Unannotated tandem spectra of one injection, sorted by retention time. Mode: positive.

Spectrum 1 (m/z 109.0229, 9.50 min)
67.0552;1.00
68.0503;0.77
72.9379;0.64
71.9410;0.61
87.0049;0.59
90.9485;0.56

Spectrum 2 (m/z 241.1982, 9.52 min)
93.0372;1.00
75.0268;0.43
241.1977;0.24
116.0531;0.17
115.0578;0.06
81.0706;0.04
200.2001;0.04
55.0552;0.04
82.9945;0.03
160.8938;0.03
69.0705;0.02
86.9124;0.02
114.0396;0.02

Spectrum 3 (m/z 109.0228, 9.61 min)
67.0549;1.00
87.0044;0.66
68.0504;0.62
72.9380;0.42
89.9134;0.39

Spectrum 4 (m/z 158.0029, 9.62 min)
125.0027;1.00
97.0082;0.60
106.9925;0.47
148.0184;0.21
130.0081;0.16
78.9977;0.13
120.0238;0.09
141.0181;0.07
55.9351;0.06
117.9598;0.04
158.0032;0.03
74.9378;0.03
95.0862;0.03
58.0658;0.03

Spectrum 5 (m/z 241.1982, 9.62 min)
93.0373;1.00
75.0268;0.35
241.1984;0.23
116.0531;0.23
115.0580;0.05
200.2006;0.04
69.0706;0.04
57.0707;0.04
55.0551;0.03
66.0369;0.03
67.0554;0.03
81.0703;0.02

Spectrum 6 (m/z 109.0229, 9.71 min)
68.0503;1.00
72.9379;0.78
87.0047;0.77
67.0550;0.63
90.9487;0.53
101.0038;0.43

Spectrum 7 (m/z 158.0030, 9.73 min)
125.0028;1.00
97.0081;0.76
106.9924;0.51
148.0184;0.24
78.9977;0.16
130.0078;0.14
120.0237;0.14
141.0182;0.11
55.9351;0.05
112.1122;0.04
95.0862;0.04
158.0029;0.04
57.0707;0.03
112.0767;0.03

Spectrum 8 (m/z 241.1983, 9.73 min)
93.0372;1.00
75.0268;0.41
241.1981;0.25
116.0531;0.21
115.0578;0.05
69.0708;0.04
81.0706;0.04
57.0706;0.03
200.1997;0.03
75.0514;0.02
154.0405;0.02

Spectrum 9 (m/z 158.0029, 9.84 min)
125.0028;1.00
97.0081;0.66
106.9924;0.43
148.0184;0.21
78.9976;0.14
130.0082;0.13
141.0180;0.10
120.0240;0.09
55.9352;0.05
112.1121;0.04
58.0660;0.04
95.0861;0.03

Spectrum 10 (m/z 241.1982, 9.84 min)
93.0372;1.00
75.0268;0.37
241.1978;0.23
116.0530;0.20
200.2009;0.06
115.0578;0.06
62.9904;0.04
81.0703;0.04
69.0706;0.03
67.0553;0.03
160.1497;0.03
55.0550;0.02
71.0457;0.02

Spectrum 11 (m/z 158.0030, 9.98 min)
125.0028;1.00
97.0082;0.71
106.9924;0.46
148.0185;0.21
130.0081;0.16
78.9978;0.13
120.0240;0.11
141.0183;0.10
56.0503;0.05
69.0979;0.05
95.0501;0.04
112.1123;0.04
117.9601;0.03
55.9354;0.03

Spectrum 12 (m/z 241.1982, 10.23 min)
93.0372;1.00
75.0268;0.38
241.1982;0.29
116.0530;0.24
200.2008;0.07
115.0578;0.05
57.0706;0.03
67.0550;0.03
213.1666;0.03
69.0706;0.03
55.0551;0.03
62.9905;0.03
95.0863;0.02
136.1025;0.02

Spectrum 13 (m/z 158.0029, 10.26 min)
125.0028;1.00
97.0081;0.65
106.9923;0.52
148.0185;0.19
130.0083;0.16
78.9977;0.13
120.0242;0.09
141.0181;0.08
55.9352;0.06
112.0758;0.05
117.9601;0.04
130.0652;0.03
158.0035;0.03
112.1126;0.03

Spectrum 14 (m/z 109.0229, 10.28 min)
72.9379;1.00
68.0502;0.95
67.0551;0.61
81.0704;0.56
87.0048;0.48
86.0070;0.41

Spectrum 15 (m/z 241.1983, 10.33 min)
93.0372;1.00
75.0268;0.43
241.1978;0.30
116.0530;0.28
81.0707;0.04
200.2017;0.04
62.9904;0.03
115.0578;0.03
69.0709;0.02
69.9575;0.02
55.0549;0.02
143.9239;0.02

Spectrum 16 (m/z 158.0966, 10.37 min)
158.0965;1.00
125.0027;0.45
97.0081;0.30
106.9924;0.19
148.0188;0.09
130.0081;0.08
141.0181;0.07
78.9977;0.05
120.0242;0.05
112.1123;0.03
55.9352;0.02
117.9599;0.02
53.0394;0.02
72.0452;0.01

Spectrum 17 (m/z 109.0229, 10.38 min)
67.0549;1.00
68.0502;0.92
72.9377;0.79
70.9427;0.42
87.0045;0.40
91.9849;0.32

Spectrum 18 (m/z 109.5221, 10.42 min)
67.3856;1.00
87.0049;0.39
67.3895;0.34
54.7603;0.19
53.5213;0.18
50.6488;0.17

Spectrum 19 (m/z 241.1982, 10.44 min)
93.0372;1.00
75.0268;0.43
116.0529;0.25
241.1985;0.23
200.2011;0.08
115.0579;0.06
57.0708;0.04
62.9905;0.03
83.0862;0.03
137.9911;0.02
67.0550;0.02

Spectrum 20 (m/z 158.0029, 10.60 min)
125.0028;1.00
97.0082;0.65
106.9923;0.45
148.0187;0.18
78.9978;0.14
130.0078;0.13
120.0240;0.10
141.0184;0.09
55.9352;0.08
112.0758;0.04
158.0035;0.04
84.0812;0.04
117.9597;0.04
74.9380;0.03

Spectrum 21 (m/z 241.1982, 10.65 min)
93.0372;1.00
75.0268;0.38
241.1983;0.31
116.0529;0.25
200.2006;0.18
115.0578;0.06
57.0708;0.04
81.0706;0.03
88.0768;0.03
213.1685;0.03
233.9974;0.02
55.0550;0.02
237.1126;0.02
95.0500;0.02

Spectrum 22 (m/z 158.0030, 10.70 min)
125.0027;1.00
97.0082;0.68
106.9924;0.43
148.0187;0.23
130.0081;0.14
120.0241;0.13
78.9977;0.12
141.0183;0.09
55.9353;0.06
69.0032;0.05
117.9599;0.05
76.9335;0.04
57.0707;0.04
95.0497;0.03

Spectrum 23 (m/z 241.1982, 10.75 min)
93.0372;1.00
75.0267;0.35
241.1980;0.35
116.0528;0.22
200.2007;0.18
115.0580;0.05
57.0707;0.05
213.1667;0.03
95.0855;0.03
102.0917;0.03
62.9904;0.03
85.9701;0.03
69.0706;0.02

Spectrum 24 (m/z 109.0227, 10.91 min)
68.0502;1.00
87.0046;0.72
72.9378;0.65
70.9424;0.45
67.0550;0.36
90.9482;0.35

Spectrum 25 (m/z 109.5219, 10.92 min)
67.4193;1.00
67.4232;0.54
96.7237;0.40
91.4406;0.28
68.6337;0.25
100.9066;0.23

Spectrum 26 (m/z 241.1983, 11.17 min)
93.0373;1.00
241.1983;0.39
75.0268;0.38
116.0529;0.21
200.2009;0.14
115.0579;0.08
57.0706;0.07

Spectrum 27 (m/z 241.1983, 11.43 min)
93.0373;1.00
241.1978;0.33
75.0268;0.31
116.0531;0.24
200.2013;0.14
115.0577;0.08
57.0708;0.05
213.1682;0.04
67.0550;0.04
62.9902;0.03
55.0552;0.03
83.0861;0.03

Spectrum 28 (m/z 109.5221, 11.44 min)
67.3409;1.00
96.7173;0.33
98.5126;0.17
68.0510;0.16
70.2297;0.15
94.9840;0.14
71.3934;0.14
62.1127;0.12

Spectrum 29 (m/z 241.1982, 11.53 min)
93.0372;1.00
75.0267;0.31
241.1978;0.30
116.0527;0.24
200.2012;0.17
115.0577;0.07
81.0706;0.04
213.1669;0.03
57.0706;0.03
76.0654;0.03
69.0706;0.02
102.9433;0.02

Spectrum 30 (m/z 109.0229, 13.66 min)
72.9380;1.00
69.2485;0.73
97.2399;0.73
90.9479;0.71
98.3684;0.69
54.4789;0.67
90.3395;0.65
86.1632;0.62
53.4360;0.60

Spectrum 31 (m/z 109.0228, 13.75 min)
72.9377;1.00
68.0503;0.96
54.8910;0.65

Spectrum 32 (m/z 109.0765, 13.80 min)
109.0764;1.00
68.0504;0.04
72.9380;0.04
52.5884;0.02
75.8501;0.02

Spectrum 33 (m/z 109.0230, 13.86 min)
68.0502;1.00
72.9379;0.79
69.0939;0.69
87.0051;0.53

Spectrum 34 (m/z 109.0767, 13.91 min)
109.0766;1.00
68.0503;0.05
68.9916;0.03
54.0775;0.02

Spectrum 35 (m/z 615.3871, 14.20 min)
615.3854;1.00
95.0866;0.12
412.7342;0.07
412.9657;0.07
81.0707;0.07
281.7518;0.06
88.9510;0.05

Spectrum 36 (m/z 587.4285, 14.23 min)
587.4299;1.00
309.2038;0.19
337.2335;0.18
81.0708;0.05
230.2618;0.04

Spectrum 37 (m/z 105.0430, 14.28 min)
64.0167;1.00
61.0850;0.11
60.0818;0.10
53.0391;0.06

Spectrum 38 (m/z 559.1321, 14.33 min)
559.1324;1.00
267.8004;0.02
383.3536;0.02
250.1264;0.02

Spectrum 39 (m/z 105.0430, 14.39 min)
64.0167;1.00
61.0850;0.25
69.0655;0.13
60.0818;0.12
87.8837;0.09
71.0470;0.08

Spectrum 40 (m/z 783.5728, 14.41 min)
184.0737;1.00
86.0972;0.64
125.0002;0.28
60.0817;0.20
783.5726;0.17
185.0773;0.10
87.1006;0.09
71.0738;0.07
146.9826;0.06
104.1074;0.03
98.9849;0.03
69.0707;0.02
57.0709;0.02
67.0552;0.02

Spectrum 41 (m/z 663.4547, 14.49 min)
663.4544;1.00
495.2671;0.97
57.0708;0.88
439.2039;0.86
327.0786;0.73
383.1411;0.39
607.3919;0.11
251.0465;0.09
551.3292;0.07
147.1172;0.06
91.0553;0.03
53.0032;0.02

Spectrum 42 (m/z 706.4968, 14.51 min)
495.2669;1.00
57.0709;0.90
663.4547;0.78
327.0787;0.69
706.4948;0.46
439.2038;0.43
383.1410;0.25
551.3297;0.15
665.4562;0.12
251.0468;0.08
184.0740;0.06
328.0832;0.05
496.2731;0.04
394.1031;0.04

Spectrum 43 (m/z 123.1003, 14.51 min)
123.1002;1.00
83.0611;0.02
82.0532;0.01
81.0707;0.01
101.9246;0.01

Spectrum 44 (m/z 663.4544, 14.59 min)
57.0709;1.00
663.4546;0.91
327.0787;0.81
495.2671;0.74
439.2042;0.62
383.1411;0.32
251.0474;0.11
607.3909;0.09
91.0550;0.05
147.1174;0.05
551.3295;0.04
53.0031;0.02

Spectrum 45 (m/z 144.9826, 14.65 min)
121.9667;1.00
62.9300;0.53
144.9826;0.22
103.9564;0.13
108.1321;0.03
65.9166;0.03
66.0708;0.02

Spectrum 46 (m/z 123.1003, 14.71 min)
123.1003;1.00
83.0611;0.02
82.0532;0.01
82.0661;0.01
69.0133;0.01

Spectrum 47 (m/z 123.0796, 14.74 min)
83.0613;1.00
90.9233;0.32
81.8784;0.29

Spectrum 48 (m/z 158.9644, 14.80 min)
90.9774;1.00
72.0453;0.16
72.0817;0.07
58.0660;0.03
56.0506;0.03
136.8235;0.03
136.8857;0.03

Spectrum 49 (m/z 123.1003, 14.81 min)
123.1003;1.00
82.0534;0.17
83.0614;0.04
108.0763;0.01
69.0107;0.01

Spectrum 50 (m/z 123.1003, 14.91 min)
123.1004;1.00
82.0534;0.09
83.0611;0.02
69.0116;0.01
80.0582;0.01

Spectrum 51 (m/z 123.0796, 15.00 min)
83.0611;1.00
82.0532;0.71
82.0661;0.35
80.0584;0.33
82.0739;0.30

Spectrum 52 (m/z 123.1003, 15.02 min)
123.1003;1.00
82.0534;0.02
83.0611;0.02
82.0658;0.01
80.0582;0.01
69.0242;0.01

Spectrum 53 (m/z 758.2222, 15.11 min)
184.0738;1.00
86.0972;0.70
125.0003;0.31
91.0582;0.25
60.0817;0.19
167.0555;0.09
73.0477;0.09
299.0602;0.07
71.0739;0.07
114.0739;0.06
758.2223;0.05
225.0433;0.04
359.0289;0.04
149.0454;0.04

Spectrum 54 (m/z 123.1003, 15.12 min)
123.1005;1.00
83.0613;0.03
82.0533;0.01
68.9976;0.01
82.0661;0.01
80.0586;0.01

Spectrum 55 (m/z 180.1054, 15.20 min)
180.1055;1.00
60.0817;0.36
96.9958;0.36
116.9726;0.28
139.9879;0.20
57.9357;0.13
120.0115;0.08
98.9620;0.06
113.9641;0.05
129.8513;0.04
105.9457;0.04

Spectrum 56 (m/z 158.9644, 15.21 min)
90.9774;1.00
72.0453;0.08
72.0819;0.05
58.0659;0.05
69.9083;0.02

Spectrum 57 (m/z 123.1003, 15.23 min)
123.1003;1.00
82.0534;0.06
83.0613;0.02
82.0660;0.01
68.9971;0.01

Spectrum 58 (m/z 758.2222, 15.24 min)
184.0737;1.00
86.0972;0.67
125.0002;0.28
60.0817;0.24
91.0581;0.24
167.0557;0.13
299.0616;0.10
73.0477;0.10
758.2200;0.10
114.0740;0.08
71.0738;0.08
225.0436;0.06
98.9845;0.05
359.0300;0.04

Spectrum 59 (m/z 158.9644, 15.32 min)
90.9774;1.00
72.0452;0.07
72.0818;0.03

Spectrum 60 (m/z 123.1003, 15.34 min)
123.1002;1.00
82.0534;0.02
83.0611;0.02
82.0657;0.01

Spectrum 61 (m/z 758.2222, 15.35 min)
184.0737;1.00
86.0972;0.64
91.0581;0.34
125.0003;0.29
60.0817;0.23
758.2244;0.12
299.0615;0.12
167.0559;0.12
73.0477;0.08
114.0739;0.07
71.0738;0.06
359.0299;0.05
149.0452;0.05
225.0436;0.04

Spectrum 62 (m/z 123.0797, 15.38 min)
83.0611;1.00
80.0582;0.57
82.0659;0.34

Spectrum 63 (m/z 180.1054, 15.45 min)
180.1053;1.00
96.9958;0.37
60.0817;0.35
116.9724;0.07
139.9881;0.06
120.0116;0.06
69.0248;0.03
78.9857;0.02
115.0060;0.02
57.9356;0.02
85.0448;0.01

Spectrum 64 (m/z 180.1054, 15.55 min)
116.9724;1.00
180.1053;0.72
139.9881;0.70
57.9357;0.29
60.0817;0.24
96.9958;0.22
98.9619;0.12
148.9622;0.06
120.0117;0.05
171.9784;0.03
113.9641;0.02

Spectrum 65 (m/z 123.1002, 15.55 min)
123.1004;1.00
83.0612;0.03
82.0659;0.01
57.9401;0.01

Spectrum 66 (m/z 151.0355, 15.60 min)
115.9646;1.00
111.0208;0.53
88.0050;0.47
97.0102;0.32
133.9749;0.30
138.9803;0.26
128.0196;0.18
116.9724;0.17
113.9641;0.10
100.0249;0.09
112.9673;0.07
139.9880;0.07
151.0354;0.06
105.0039;0.05

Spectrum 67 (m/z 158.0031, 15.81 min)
125.0030;1.00
97.0083;0.65
106.9925;0.51
55.9353;0.41
78.9979;0.17
148.0188;0.13
128.9512;0.12
130.0081;0.09
135.9458;0.08
72.9380;0.07
146.9616;0.07
90.9483;0.05
153.9565;0.05
120.0238;0.04

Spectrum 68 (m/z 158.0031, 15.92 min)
125.0029;1.00
97.0083;0.66
55.9353;0.63
106.9925;0.50
128.9512;0.18
78.9978;0.17
72.9380;0.11
146.9616;0.10
135.9455;0.10
148.0187;0.09
153.9563;0.06
130.0085;0.06
88.9691;0.05
125.9612;0.05

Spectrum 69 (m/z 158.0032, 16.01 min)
125.0029;1.00
55.9353;0.79
97.0083;0.71
106.9925;0.48
128.9511;0.23
146.9616;0.15
78.9978;0.14
135.9456;0.12
72.9380;0.11
153.9560;0.08
125.9615;0.08
148.0187;0.08
90.9484;0.07
88.9691;0.07

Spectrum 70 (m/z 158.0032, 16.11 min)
125.0029;1.00
55.9354;0.83
97.0083;0.57
106.9926;0.42
128.9511;0.25
72.9380;0.16
78.9978;0.16
146.9618;0.13
135.9457;0.11
90.9486;0.08
153.9560;0.07
88.9691;0.07
125.9614;0.06
107.9511;0.06

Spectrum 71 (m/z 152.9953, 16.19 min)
70.9426;1.00
111.9689;0.92
129.9794;0.35
88.9530;0.27
117.9602;0.04
133.0446;0.03
79.0549;0.03
83.9328;0.02

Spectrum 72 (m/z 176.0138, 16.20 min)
125.0029;1.00
97.0083;0.48
106.9925;0.47
55.9353;0.45
158.0031;0.31
128.9511;0.30
146.9615;0.22
135.9454;0.16
176.0136;0.13
78.9978;0.12
153.9565;0.11
88.9691;0.10
72.9379;0.10
90.9483;0.07

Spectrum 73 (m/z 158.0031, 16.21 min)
125.0030;1.00
55.9354;0.81
97.0083;0.66
106.9926;0.45
128.9512;0.24
146.9617;0.17
78.9979;0.15
72.9379;0.15
135.9458;0.12
153.9564;0.09
90.9486;0.07
125.9616;0.07
107.9511;0.05
88.9691;0.05

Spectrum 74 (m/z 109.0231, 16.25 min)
87.0048;1.00
72.9380;0.53
86.0072;0.33
90.9484;0.27
70.9427;0.20
55.9352;0.13
96.0100;0.11
88.9531;0.09
67.0549;0.07
95.0124;0.06
77.9994;0.04

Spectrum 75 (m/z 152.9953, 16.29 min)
70.9427;1.00
111.9689;0.91
129.9793;0.37
88.9532;0.22
88.9693;0.03
83.0501;0.03
53.0760;0.02
79.0555;0.02
130.0170;0.02
152.9948;0.02

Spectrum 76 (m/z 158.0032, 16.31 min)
125.0030;1.00
55.9353;0.75
97.0083;0.62
106.9926;0.42
128.9511;0.21
78.9978;0.16
146.9617;0.14
135.9456;0.13
72.9380;0.13
153.9564;0.09
111.9688;0.08
90.9484;0.08
125.9615;0.07
88.9691;0.06

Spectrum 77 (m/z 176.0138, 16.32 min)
125.0030;1.00
55.9354;0.51
97.0083;0.44
106.9926;0.44
128.9512;0.31
146.9618;0.25
158.0032;0.25
135.9458;0.15
176.0137;0.14
153.9562;0.12
78.9977;0.10
72.9381;0.09
88.9691;0.08
90.9485;0.07

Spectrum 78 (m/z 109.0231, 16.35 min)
87.0048;1.00
72.9380;0.59
86.0072;0.40
90.9483;0.28
70.9428;0.19
55.9353;0.18
96.0100;0.13
88.9531;0.10
67.0549;0.09
77.9995;0.07
71.9410;0.06
95.0123;0.05
53.9400;0.04
71.9301;0.03

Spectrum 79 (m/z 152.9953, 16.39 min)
70.9427;1.00
111.9689;0.84
129.9793;0.37
88.9531;0.27
93.0704;0.04
97.0082;0.03
79.0551;0.03
106.9637;0.03
71.9409;0.03
83.0499;0.02
107.0500;0.02
130.0175;0.02

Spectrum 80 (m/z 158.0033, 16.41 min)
125.0029;1.00
55.9353;0.66
97.0083;0.62
106.9925;0.44
128.9511;0.18
146.9616;0.15
78.9978;0.14
72.9380;0.13
111.9689;0.10
135.9456;0.10
153.9563;0.07
70.9426;0.07
90.9484;0.07
125.9614;0.07

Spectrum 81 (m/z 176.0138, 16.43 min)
125.0029;1.00
55.9353;0.56
106.9925;0.50
97.0082;0.49
128.9511;0.40
158.0032;0.26
146.9615;0.25
135.9456;0.18
176.0135;0.15
153.9562;0.13
72.9379;0.11
78.9978;0.10
88.9692;0.10
158.9615;0.08

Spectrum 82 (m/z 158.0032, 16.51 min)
125.0029;1.00
97.0083;0.66
55.9353;0.62
106.9925;0.45
128.9511;0.20
78.9978;0.15
146.9614;0.13
135.9458;0.11
72.9380;0.11
111.9689;0.11
70.9427;0.08
90.9485;0.07
153.9563;0.07
125.9616;0.06

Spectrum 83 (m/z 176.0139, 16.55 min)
125.0030;1.00
55.9353;0.57
97.0083;0.43
106.9925;0.41
128.9512;0.35
158.0033;0.27
146.9617;0.26
135.9458;0.17
176.0139;0.15
153.9562;0.11
88.9691;0.11
78.9978;0.09
90.9484;0.08
125.9617;0.08

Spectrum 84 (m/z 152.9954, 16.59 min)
70.9427;1.00
111.9689;0.83
129.9793;0.39
88.9531;0.32
97.0084;0.09
125.0028;0.06
83.0501;0.05
93.0705;0.05
107.0498;0.04
130.0173;0.04
111.0445;0.03
55.9351;0.03
79.0552;0.03
106.9636;0.03

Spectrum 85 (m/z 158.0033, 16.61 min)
125.0029;1.00
55.9353;0.62
97.0083;0.57
106.9925;0.46
128.9512;0.18
78.9978;0.14
146.9616;0.14
111.9689;0.13
72.9380;0.12
135.9457;0.10
70.9427;0.07
90.9484;0.07
153.9560;0.06
88.9690;0.05

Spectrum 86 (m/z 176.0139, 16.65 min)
125.0030;1.00
55.9354;0.52
106.9926;0.47
97.0083;0.46
128.9511;0.29
158.0032;0.24
146.9618;0.24
135.9456;0.16
176.0136;0.12
153.9566;0.11
72.9380;0.10
78.9978;0.09
88.9692;0.09
125.9617;0.06

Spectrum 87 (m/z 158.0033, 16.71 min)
125.0029;1.00
97.0083;0.67
55.9354;0.52
106.9925;0.44
128.9511;0.18
78.9978;0.14
111.9690;0.14
72.9380;0.09
70.9427;0.09
146.9617;0.09
135.9455;0.09
129.9791;0.06
90.9483;0.06
153.9564;0.06

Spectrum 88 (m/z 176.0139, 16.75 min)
125.0029;1.00
55.9353;0.50
106.9926;0.44
97.0083;0.44
128.9511;0.30
158.0031;0.28
146.9616;0.25
135.9457;0.16
153.9563;0.12
78.9978;0.11
176.0134;0.09
88.9692;0.08
72.9380;0.08
125.9613;0.07

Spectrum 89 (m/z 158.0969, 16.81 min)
125.0030;1.00
55.9354;0.81
97.0083;0.66
158.0968;0.49
106.9926;0.43
128.9512;0.24
146.9616;0.17
111.9689;0.15
72.9380;0.14
78.9978;0.13
135.9458;0.13
153.9564;0.10
70.9426;0.09
90.9485;0.09

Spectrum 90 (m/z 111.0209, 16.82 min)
88.0053;1.00
56.9658;0.95
55.0553;0.95
72.9382;0.69
83.0501;0.62
97.0104;0.58
57.9357;0.54
87.0050;0.27
70.9426;0.25
90.9486;0.24
55.9354;0.22
83.0614;0.21
82.1106;0.18

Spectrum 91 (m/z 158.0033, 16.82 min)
125.0030;1.00
97.0083;0.63
55.9354;0.55
106.9926;0.43
128.9512;0.17
78.9978;0.15
111.9689;0.15
146.9616;0.11
72.9380;0.10
135.9458;0.09
70.9427;0.08
153.9564;0.07
90.9484;0.06
129.9794;0.06

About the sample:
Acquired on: Q Exactive
Run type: pooled QC
Title: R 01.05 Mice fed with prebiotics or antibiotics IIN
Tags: Mice serum, antibiotics, prebiotics
MassIVE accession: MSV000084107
